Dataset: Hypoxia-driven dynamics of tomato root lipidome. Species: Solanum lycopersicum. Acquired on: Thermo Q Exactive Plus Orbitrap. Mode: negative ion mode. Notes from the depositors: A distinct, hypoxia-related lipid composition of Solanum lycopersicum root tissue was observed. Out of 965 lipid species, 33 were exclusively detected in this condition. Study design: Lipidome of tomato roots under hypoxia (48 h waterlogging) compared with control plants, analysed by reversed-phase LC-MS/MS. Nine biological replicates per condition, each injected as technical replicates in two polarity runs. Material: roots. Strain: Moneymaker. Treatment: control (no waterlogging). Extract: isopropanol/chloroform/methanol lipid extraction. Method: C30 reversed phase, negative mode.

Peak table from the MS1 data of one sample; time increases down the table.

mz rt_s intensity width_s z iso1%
133.922 1500 5.3e5 19 - -
114.933 1500 5.3e5 21 - -
188.887 1500 5.0e5 18 - -
184.889 1500 4.4e5 18 - -
142.928 1500 3.8e5 19 - -
597.189 1500 3.7e5 15 1 38
156.894 1500 3.4e5 18 - -
160.892 1500 3.3e5 18 - -
871.667 1500 3.1e5 8 1 60
186.887 1500 2.9e5 18 - -
280.898 1500 2.6e5 11 - -
189.888 1500 2.5e5 18 - -
407.169 1500 2.2e5 13 1 22
294.950 1500 2.0e5 11 - -
197.963 1500 2.0e5 11 - -
271.016 1500 1.9e5 11 - -
261.914 1500 1.9e5 19 - -
157.900 1500 1.9e5 19 - -
236.083 1500 1.9e5 359 - -
164.894 1500 1.9e5 18 - -
288.865 1500 1.8e5 13 - -
342.855 1500 1.5e5 18 - -
180.972 1500 1.5e5 15 - -
118.935 1500 1.5e5 19 - -
583.136 1500 1.4e5 15 1 47
194.878 1500 1.3e5 18 - -
880.681 1500 1.3e5 6 - -
134.921 1500 1.3e5 19 - -
911.699 1500 1.2e5 6 1 77
146.897 1500 1.2e5 16 - -
286.865 1500 1.2e5 13 - -
292.868 1500 1.0e5 13 - -
214.909 1500 9.3e4 15 - -
199.850 1500 9.2e4 11 - -
206.972 1500 9.1e4 19 - -
183.897 1500 8.7e4 15 - -
241.856 1500 8.7e4 10 - -
303.899 1500 7.8e4 15 - -
144.897 1500 7.6e4 18 - -
218.877 1501 6.8e5 18 - -
